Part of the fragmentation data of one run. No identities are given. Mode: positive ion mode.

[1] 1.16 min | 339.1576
BEGIN PEAKS
(116.0743 11),
(131.0081 16),
(131.1304 17),
(175.1216 100),
(175.2124 5),
(176.1184 9),
(177.1204 6),
(203.0147 8),
(214.0615 12)
END PEAKS

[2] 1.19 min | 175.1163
BEGIN PEAKS
(116.9764 15),
(156.9627 12),
(157.0474 10),
(175.1200 100)
END PEAKS

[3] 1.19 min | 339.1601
BEGIN PEAKS
(116.0690 7),
(117.0868 5),
(130.1625 5),
(171.1060 6),
(175.1185 100),
(176.1184 23),
(219.1003 9),
(226.1084 8),
(228.1164 10),
(302.0657 9)
END PEAKS

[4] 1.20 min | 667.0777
BEGIN PEAKS
(228.1172 8),
(251.1564 8),
(287.9616 7),
(292.9245 12),
(311.9530 7),
(352.9652 9),
(434.9886 7),
(622.0270 100),
(623.0108 16),
(624.0589 7)
END PEAKS

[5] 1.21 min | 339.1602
BEGIN PEAKS
(112.0908 22),
(158.0963 43),
(159.0966 17),
(175.1210 100),
(216.9965 20),
(226.0155 18),
(239.1669 15),
(337.1112 20),
(337.2278 17),
(339.1628 43)
END PEAKS

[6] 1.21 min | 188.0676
BEGIN PEAKS
(84.0419 6),
(84.0858 3),
(84.1124 8),
(118.0660 30),
(129.0519 26),
(146.0576 21),
(170.1189 19),
(188.0712 100)
END PEAKS

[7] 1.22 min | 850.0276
BEGIN PEAKS
(228.1181 44),
(319.9379 22),
(341.9087 20),
(413.9472 23),
(436.9387 28),
(584.9850 25),
(675.9725 24),
(808.0058 100),
(808.1281 27),
(809.0016 26)
END PEAKS

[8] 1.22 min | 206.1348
BEGIN PEAKS
(76.0780 6),
(102.0554 8),
(144.0803 6),
(146.0604 14),
(170.0591 7),
(170.1156 6),
(188.0709 100),
(188.1300 9),
(189.0744 12),
(206.1388 77)
END PEAKS

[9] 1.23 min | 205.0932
BEGIN PEAKS
(144.0827 5),
(146.0612 16),
(159.0926 7),
(188.0706 100),
(188.1266 4),
(189.0751 10)
END PEAKS

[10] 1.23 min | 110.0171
BEGIN PEAKS
(87.7620 4),
(89.5088 33),
(98.5120 100)
END PEAKS

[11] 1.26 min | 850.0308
BEGIN PEAKS
(228.1189 12),
(328.0401 13),
(480.0168 14),
(515.9390 15),
(642.9714 13),
(675.9776 12),
(736.9074 14),
(759.8013 13),
(808.0006 100),
(808.1398 16)
END PEAKS

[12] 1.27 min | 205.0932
BEGIN PEAKS
(146.0604 15),
(159.0918 4),
(188.0705 100),
(189.0731 10)
END PEAKS

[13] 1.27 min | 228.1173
BEGIN PEAKS
(86.0966 23),
(115.0917 21),
(116.0736 26),
(124.9636 18),
(142.9698 20),
(182.1269 18),
(186.1119 6),
(211.0627 13),
(228.1200 100)
END PEAKS

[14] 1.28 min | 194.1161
BEGIN PEAKS
(107.0490 76),
(133.0856 91),
(135.0437 100),
(185.0164 14)
END PEAKS

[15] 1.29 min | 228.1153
BEGIN PEAKS
(98.0840 62),
(116.0697 100),
(118.0787 35),
(163.9397 41),
(165.0122 69),
(186.9799 71)
END PEAKS

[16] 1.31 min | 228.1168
BEGIN PEAKS
(83.0829 8),
(114.0921 7),
(115.0844 5),
(119.0904 5),
(163.9394 4),
(186.9584 8),
(228.1194 100)
END PEAKS

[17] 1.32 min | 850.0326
BEGIN PEAKS
(160.9742 30),
(181.0473 23),
(206.0994 40),
(472.9893 20),
(521.2567 20),
(675.9841 25),
(738.9210 24),
(807.9991 100),
(809.0175 29),
(809.0532 40)
END PEAKS

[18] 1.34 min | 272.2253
BEGIN PEAKS
(109.0632 22),
(209.1603 14),
(227.1788 100),
(228.1795 17),
(237.2262 18)
END PEAKS

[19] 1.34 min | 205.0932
BEGIN PEAKS
(118.0654 3),
(146.0599 12),
(188.0704 100),
(189.0734 11)
END PEAKS

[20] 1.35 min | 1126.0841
BEGIN PEAKS
(118.0617 9),
(188.0664 39),
(205.0722 11),
(205.0970 100),
(227.0816 9),
(312.0851 8),
(543.9119 8),
(584.0125 8),
(922.0101 37),
(923.0297 8)
END PEAKS

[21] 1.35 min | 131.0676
BEGIN PEAKS
(113.0624 22),
(113.9639 68),
(131.0710 100)
END PEAKS

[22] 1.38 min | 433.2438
BEGIN PEAKS
(188.0749 23),
(189.9524 9),
(205.0948 47),
(227.0823 15),
(228.1200 100),
(229.1230 28),
(230.1195 10),
(298.9619 14),
(342.9618 11),
(361.0678 9)
END PEAKS

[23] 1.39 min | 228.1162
BEGIN PEAKS
(118.0844 67),
(141.9553 21),
(163.9405 28),
(183.1137 100),
(209.1714 19)
END PEAKS

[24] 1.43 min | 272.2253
BEGIN PEAKS
(89.0607 43),
(201.0748 22),
(207.1158 25),
(209.1667 31),
(211.2111 39),
(227.1763 100)
END PEAKS

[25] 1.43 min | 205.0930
BEGIN PEAKS
(76.0722 4),
(100.0753 5),
(118.0667 7),
(132.0778 6),
(146.0586 16),
(159.0925 8),
(174.1075 5),
(188.0717 100),
(188.1148 4),
(189.0682 5)
END PEAKS

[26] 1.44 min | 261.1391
BEGIN PEAKS
(120.0804 87),
(130.0473 58),
(131.0531 33),
(132.1022 77),
(198.1139 100),
(200.8758 58),
(227.0876 70),
(244.1095 85)
END PEAKS

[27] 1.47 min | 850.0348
BEGIN PEAKS
(203.1762 17),
(228.1255 27),
(458.0130 16),
(481.8782 16),
(543.9605 16),
(573.6924 13),
(732.3503 16),
(807.9960 100),
(808.9913 30),
(850.0469 26)
END PEAKS

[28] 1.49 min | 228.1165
BEGIN PEAKS
(84.9576 16),
(114.0921 21),
(116.0726 25),
(118.0850 54),
(118.1576 5),
(155.1228 16),
(175.0926 8),
(183.1093 100),
(211.1073 18)
END PEAKS

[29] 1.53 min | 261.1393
BEGIN PEAKS
(111.1138 51),
(132.1005 100),
(150.0547 6),
(157.9689 40),
(170.0430 54),
(170.1210 43),
(243.1285 42),
(245.1242 30)
END PEAKS

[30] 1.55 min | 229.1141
BEGIN PEAKS
(84.0428 13),
(116.0749 31),
(118.0885 20),
(183.1127 62),
(186.9555 7),
(186.9889 6),
(204.9701 10),
(211.1097 7),
(211.1453 6),
(229.1178 100)
END PEAKS

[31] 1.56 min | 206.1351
BEGIN PEAKS
(102.0480 8),
(103.0797 7),
(124.0766 5),
(142.9669 5),
(170.1144 15),
(171.1248 3),
(188.0663 6),
(188.1303 14),
(189.1299 8),
(206.1381 100)
END PEAKS

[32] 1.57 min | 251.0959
BEGIN PEAKS
(102.0529 100),
(103.0401 99),
(206.1404 61)
END PEAKS

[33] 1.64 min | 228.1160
BEGIN PEAKS
(90.9727 12),
(182.9608 16),
(183.1159 16),
(228.1181 100)
END PEAKS

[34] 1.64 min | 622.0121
BEGIN PEAKS
(207.0932 60),
(225.9252 48),
(229.9165 46),
(248.9160 80),
(254.9404 52),
(289.9392 47),
(393.9886 82),
(475.9756 45),
(540.0051 100),
(558.0095 49)
END PEAKS

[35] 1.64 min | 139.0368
BEGIN PEAKS
(95.0484 80),
(97.9676 20),
(121.0310 20),
(139.0363 100)
END PEAKS

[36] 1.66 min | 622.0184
BEGIN PEAKS
(207.1396 61),
(254.9254 45),
(270.9256 46),
(271.9470 51),
(272.9363 48),
(289.9390 49),
(309.9639 60),
(411.9797 65),
(413.9872 45),
(455.9937 100)
END PEAKS

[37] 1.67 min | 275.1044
BEGIN PEAKS
(167.9777 18),
(183.1671 10),
(228.9781 20),
(247.9406 14),
(257.2070 12),
(258.2166 14),
(275.1078 100)
END PEAKS

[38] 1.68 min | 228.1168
BEGIN PEAKS
(86.1062 83),
(116.0714 100),
(210.1998 59)
END PEAKS

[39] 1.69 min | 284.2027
BEGIN PEAKS
(85.1056 30),
(151.0942 18),
(178.1013 18),
(221.1409 13),
(224.9351 13),
(228.1045 16),
(239.1459 100),
(240.1558 43),
(266.1549 13),
(267.2701 15)
END PEAKS

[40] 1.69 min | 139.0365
BEGIN PEAKS
(95.0502 15),
(116.9649 8),
(121.0264 8),
(139.0404 100)
END PEAKS

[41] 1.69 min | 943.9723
BEGIN PEAKS
(356.8149 64),
(476.7470 66),
(522.8108 57),
(532.7563 70),
(619.1807 88),
(640.8382 58),
(751.7747 38),
(809.1197 69),
(874.2981 58),
(884.8195 100)
END PEAKS

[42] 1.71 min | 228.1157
BEGIN PEAKS
(116.0692 12),
(128.0853 1),
(163.9440 9),
(186.9555 13),
(194.0493 8),
(228.1192 100)
END PEAKS

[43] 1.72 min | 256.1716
BEGIN PEAKS
(89.0603 14),
(125.0971 27),
(191.0208 18),
(234.0323 10),
(239.1190 23),
(239.1491 100),
(239.8201 16)
END PEAKS

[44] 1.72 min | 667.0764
BEGIN PEAKS
(325.0286 12),
(331.9467 9),
(351.9752 9),
(466.1222 9),
(558.0148 11),
(578.7550 10),
(617.2152 14),
(622.0281 100),
(623.0392 10),
(624.0333 15)
END PEAKS

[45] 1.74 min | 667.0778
BEGIN PEAKS
(224.9159 13),
(289.9501 18),
(290.9422 13),
(413.9823 13),
(483.5277 15),
(526.9352 13),
(540.0267 16),
(622.0252 100),
(623.0195 19),
(626.2245 12)
END PEAKS

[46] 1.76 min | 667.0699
BEGIN PEAKS
(164.9256 15),
(208.9703 13),
(228.1213 14),
(325.0478 12),
(447.0346 18),
(477.9907 17),
(479.6572 16),
(559.0247 13),
(622.0268 100),
(623.0767 14)
END PEAKS

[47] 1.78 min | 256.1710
BEGIN PEAKS
(133.0829 15),
(151.0944 3),
(196.9938 12),
(239.1491 100),
(239.1779 19),
(240.1544 22)
END PEAKS

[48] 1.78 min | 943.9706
BEGIN PEAKS
(226.1021 26),
(394.1872 22),
(602.6017 9),
(603.7109 13),
(620.9996 13),
(649.8840 22),
(650.8849 26),
(676.7963 15),
(906.3365 17),
(943.9824 100)
END PEAKS

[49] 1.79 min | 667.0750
BEGIN PEAKS
(228.1217 10),
(265.9550 9),
(289.9484 15),
(312.8911 10),
(393.9869 14),
(477.9950 21),
(539.9449 13),
(563.7502 8),
(622.0302 100),
(623.0303 30)
END PEAKS

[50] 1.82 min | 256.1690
BEGIN PEAKS
(83.0871 6),
(89.0626 15),
(109.1008 10),
(123.1230 12),
(151.1042 9),
(181.0061 8),
(237.2159 6),
(239.1473 100),
(240.1542 15),
(241.1507 5)
END PEAKS

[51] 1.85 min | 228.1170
BEGIN PEAKS
(86.0969 15),
(116.0696 25),
(135.1149 10),
(148.0148 15),
(179.0084 8),
(186.9592 7),
(211.1282 7),
(228.1206 100)
END PEAKS

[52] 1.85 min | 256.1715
BEGIN PEAKS
(89.0579 21),
(125.0284 19),
(133.0832 48),
(177.1127 35),
(200.1380 20),
(211.0607 16),
(211.1023 25),
(239.1513 100),
(239.1804 16),
(240.1476 30)
END PEAKS

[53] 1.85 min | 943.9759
BEGIN PEAKS
(276.9126 21),
(302.0647 13),
(402.6868 22),
(481.0785 13),
(498.9174 8),
(535.0043 15),
(714.4186 11),
(926.4100 17),
(929.1963 14),
(943.9718 100)
END PEAKS

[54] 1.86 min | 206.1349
BEGIN PEAKS
(76.0778 10),
(170.1156 31),
(175.1153 8),
(188.1234 24),
(206.1368 100)
END PEAKS

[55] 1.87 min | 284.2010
BEGIN PEAKS
(95.0839 7),
(111.0652 7),
(133.0768 6),
(226.0976 4),
(239.1492 100),
(240.1550 12),
(267.0919 5),
(267.1150 8),
(273.8594 6)
END PEAKS

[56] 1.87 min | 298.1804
BEGIN PEAKS
(97.0631 8),
(133.0824 37),
(163.0940 21),
(180.1427 32),
(226.8645 31),
(253.1276 100)
END PEAKS

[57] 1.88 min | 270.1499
BEGIN PEAKS
(103.0439 9),
(121.1052 20),
(133.0858 10),
(165.0767 12),
(170.9274 10),
(207.1234 40),
(209.1617 12),
(253.1289 100),
(254.0984 10),
(256.0667 7)
END PEAKS

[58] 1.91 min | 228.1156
BEGIN PEAKS
(84.9606 57),
(131.9214 58),
(181.9470 64),
(186.9570 100),
(193.9337 64),
(204.9783 62),
(209.1562 65),
(209.1899 74),
(211.0962 49),
(226.1534 64)
END PEAKS

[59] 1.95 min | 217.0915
BEGIN PEAKS
(116.0004 19),
(129.0934 19),
(130.0521 14),
(136.9188 13),
(144.0797 100),
(145.0914 11),
(154.9879 13),
(171.0914 17)
END PEAKS

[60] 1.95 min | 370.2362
BEGIN PEAKS
(116.0661 27),
(157.0955 17),
(240.1769 4),
(274.0129 12),
(306.1546 13),
(332.9817 14),
(354.1760 14),
(370.2417 100)
END PEAKS

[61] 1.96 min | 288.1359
BEGIN PEAKS
(130.1244 56),
(135.1196 100),
(200.1517 50),
(241.1556 58),
(286.1791 43)
END PEAKS

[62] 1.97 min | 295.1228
BEGIN PEAKS
(111.1157 11),
(120.0781 35),
(132.0506 14),
(136.0706 15),
(166.0885 62),
(188.1258 22),
(232.0998 25),
(253.0037 19),
(278.1000 19),
(295.1263 100)
END PEAKS

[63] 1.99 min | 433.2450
BEGIN PEAKS
(144.0828 11),
(149.0200 19),
(221.0562 16),
(223.1151 11),
(226.1193 13),
(228.1204 100),
(316.9238 6),
(352.1875 4),
(431.7227 13)
END PEAKS

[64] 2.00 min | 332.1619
BEGIN PEAKS
(106.0506 27),
(154.9804 100),
(275.0994 41),
(285.1798 46),
(300.9594 40),
(313.1842 71)
END PEAKS

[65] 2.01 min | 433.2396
BEGIN PEAKS
(158.9662 15),
(224.0447 19),
(228.1193 100),
(229.1247 45),
(259.0445 15),
(303.1100 17),
(305.1113 19),
(373.0177 23),
(400.9272 16),
(409.2600 18)
END PEAKS

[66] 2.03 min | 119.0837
BEGIN PEAKS
(91.0522 100),
(91.0746 5),
(99.9479 15),
(119.0844 51)
END PEAKS

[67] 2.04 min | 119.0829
BEGIN PEAKS
(91.0552 100),
(92.0557 14),
(108.0056 4),
(119.0850 31)
END PEAKS

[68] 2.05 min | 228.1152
BEGIN PEAKS
(118.9417 100),
(171.0664 39),
(203.9591 43),
(226.0976 39)
END PEAKS

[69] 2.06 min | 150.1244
BEGIN PEAKS
(91.0543 17),
(119.0858 27),
(120.0861 3),
(150.1276 100)
END PEAKS

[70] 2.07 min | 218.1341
BEGIN PEAKS
(99.0767 4),
(143.0997 16),
(144.0788 14),
(200.1288 27),
(202.1550 11),
(218.1381 100)
END PEAKS

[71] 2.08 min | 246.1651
BEGIN PEAKS
(188.0955 3),
(201.1092 2),
(246.1675 100)
END PEAKS

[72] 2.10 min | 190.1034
BEGIN PEAKS
(91.0555 9),
(118.0858 10),
(144.1018 100),
(149.9635 8),
(154.9698 7),
(165.0550 6),
(172.0357 5),
(172.0975 20)
END PEAKS

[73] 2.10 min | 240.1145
BEGIN PEAKS
(121.0274 54),
(181.0568 47),
(198.2298 100),
(200.0566 57)
END PEAKS

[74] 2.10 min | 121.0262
BEGIN PEAKS
(86.0847 7),
(90.5260 11),
(99.5232 9),
(121.0281 100)
END PEAKS

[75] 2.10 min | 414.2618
BEGIN PEAKS
(106.0434 65),
(176.1283 98),
(220.1519 59),
(226.1055 73),
(228.1215 79),
(228.8224 58),
(284.1523 23),
(308.2129 100),
(353.1391 42),
(371.0538 49)
END PEAKS

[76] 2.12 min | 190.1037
BEGIN PEAKS
(118.0841 20),
(121.0318 9),
(121.9662 7),
(143.9728 10),
(144.1038 100),
(150.0046 4),
(162.0661 8),
(172.0386 7),
(172.0958 20)
END PEAKS

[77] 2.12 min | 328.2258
BEGIN PEAKS
(133.0876 8),
(195.1265 7),
(231.0199 3),
(239.1516 3),
(261.0212 4),
(283.1760 100),
(284.1783 14),
(287.0509 4)
END PEAKS

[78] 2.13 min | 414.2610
BEGIN PEAKS
(114.0982 76),
(144.0202 73),
(175.1181 58),
(176.1376 50),
(186.0827 72),
(264.1900 100),
(284.1526 65),
(290.0019 52),
(309.2281 53),
(409.2610 53)
END PEAKS

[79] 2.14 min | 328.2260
BEGIN PEAKS
(133.0865 5),
(177.1093 4),
(283.1198 3),
(283.1767 100),
(284.1771 15)
END PEAKS

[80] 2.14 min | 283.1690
BEGIN PEAKS
(80.9460 20),
(89.0586 100),
(99.0443 21),
(133.0849 95),
(140.0678 15),
(177.1116 58),
(178.1104 13),
(239.1578 22),
(240.1507 13),
(281.2408 18)
END PEAKS

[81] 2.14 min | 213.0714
BEGIN PEAKS
(121.0272 100),
(122.0330 11),
(125.9822 14),
(190.9676 7),
(196.0648 6)
END PEAKS

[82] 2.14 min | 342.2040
BEGIN PEAKS
(127.0856 23),
(228.1342 14),
(255.0719 21),
(283.1734 15),
(297.1583 100),
(301.0300 20),
(302.2118 12),
(323.2195 18),
(326.1811 13),
(340.0289 23)
END PEAKS

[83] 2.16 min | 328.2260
BEGIN PEAKS
(89.0593 3),
(133.0860 8),
(177.1102 4),
(283.1743 100),
(284.1742 11)
END PEAKS

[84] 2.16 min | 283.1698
BEGIN PEAKS
(89.0625 19),
(133.0855 100),
(134.0873 34),
(177.1116 90),
(177.1449 28),
(178.1114 25),
(194.8809 13),
(195.1258 18),
(223.1689 14),
(281.1727 16)
END PEAKS

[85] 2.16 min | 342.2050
BEGIN PEAKS
(103.0375 16),
(191.0930 19),
(201.1724 10),
(219.1396 15),
(225.0674 13),
(235.1083 12),
(247.1272 13),
(252.1578 11),
(297.1583 100),
(298.1592 10)
END PEAKS

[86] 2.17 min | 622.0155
BEGIN PEAKS
(145.1005 65),
(177.0897 60),
(181.9539 53),
(187.0357 70),
(225.9298 100),
(349.9671 63),
(476.0014 71),
(477.9894 72),
(539.9971 62),
(558.0042 54)
END PEAKS

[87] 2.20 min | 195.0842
BEGIN PEAKS
(110.0686 6),
(138.0650 5),
(184.0233 2),
(190.9878 2),
(195.0862 100)
END PEAKS

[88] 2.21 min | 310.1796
BEGIN PEAKS
(103.0439 46),
(143.0761 57),
(146.0316 55),
(153.0558 42),
(209.1013 41),
(251.1248 60),
(265.1211 42),
(282.1996 100),
(287.9122 86)
END PEAKS

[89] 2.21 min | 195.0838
BEGIN PEAKS
(110.0795 19),
(138.0645 5),
(150.9339 6),
(187.0445 11),
(195.0878 100)
END PEAKS

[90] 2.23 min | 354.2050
BEGIN PEAKS
(130.0628 37),
(144.0709 40),
(160.0959 47),
(204.1206 95),
(204.1357 99),
(292.1775 100),
(294.0015 36),
(305.1200 29),
(326.2136 47),
(336.2155 64)
END PEAKS

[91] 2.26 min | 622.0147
BEGIN PEAKS
(121.0698 49),
(131.0842 52),
(141.0914 53),
(149.1007 56),
(211.1378 50),
(248.9139 49),
(339.1927 50),
(351.9598 77),
(395.2308 58),
(602.0132 100)
END PEAKS

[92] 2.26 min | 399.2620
BEGIN PEAKS
(148.0583 22),
(160.0919 64),
(204.1234 31),
(204.1602 24),
(248.1454 28),
(309.1893 26),
(336.2007 41),
(339.1472 29),
(354.2104 100),
(397.2321 22)
END PEAKS

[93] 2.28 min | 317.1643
BEGIN PEAKS
(121.0990 28),
(159.1114 28),
(187.1090 100),
(188.1277 72),
(214.0987 23),
(233.1172 32),
(257.1628 27),
(296.1999 26),
(299.1602 62),
(317.1605 21)
END PEAKS

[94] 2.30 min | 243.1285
BEGIN PEAKS
(84.0555 21),
(85.1059 20),
(86.0968 50),
(86.1222 11),
(129.0677 17),
(132.1031 51),
(134.0718 9),
(197.1272 100),
(198.1351 39),
(225.1226 33)
END PEAKS

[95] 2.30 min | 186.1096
BEGIN PEAKS
(140.6379 29),
(141.1255 91),
(163.9638 100)
END PEAKS

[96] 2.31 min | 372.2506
BEGIN PEAKS
(133.0833 11),
(177.1096 16),
(221.1348 8),
(227.1324 6),
(247.1660 5),
(309.1935 8),
(311.1790 8),
(325.7599 6),
(327.1990 100),
(328.2057 11)
END PEAKS

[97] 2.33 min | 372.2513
BEGIN PEAKS
(133.0852 18),
(177.1115 7),
(221.1413 5),
(327.2022 100),
(328.2073 15),
(329.2091 5),
(352.2211 3),
(354.2174 4)
END PEAKS

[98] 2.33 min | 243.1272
BEGIN PEAKS
(129.0663 88),
(197.1313 100),
(224.1264 84)
END PEAKS

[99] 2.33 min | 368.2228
BEGIN PEAKS
(130.0844 18),
(174.1120 29),
(190.9839 15),
(195.1351 12),
(218.1387 100),
(219.1493 22),
(220.1035 13),
(263.1735 12),
(350.2119 33),
(351.2139 16)
END PEAKS

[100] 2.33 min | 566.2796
BEGIN PEAKS
(81.0340 66),
(83.0484 100),
(125.0613 67),
(150.0996 56),
(169.0873 59),
(191.1017 50),
(219.1357 66),
(279.1639 59),
(355.2202 58),
(437.2669 51)
END PEAKS

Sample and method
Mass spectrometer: maXis
Study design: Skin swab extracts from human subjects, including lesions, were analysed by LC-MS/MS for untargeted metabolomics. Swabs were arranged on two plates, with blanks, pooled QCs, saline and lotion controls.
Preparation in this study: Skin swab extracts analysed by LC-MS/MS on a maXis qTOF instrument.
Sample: run type: pooled QC
Project: skin swabs
Keywords: skin swabs, lesions
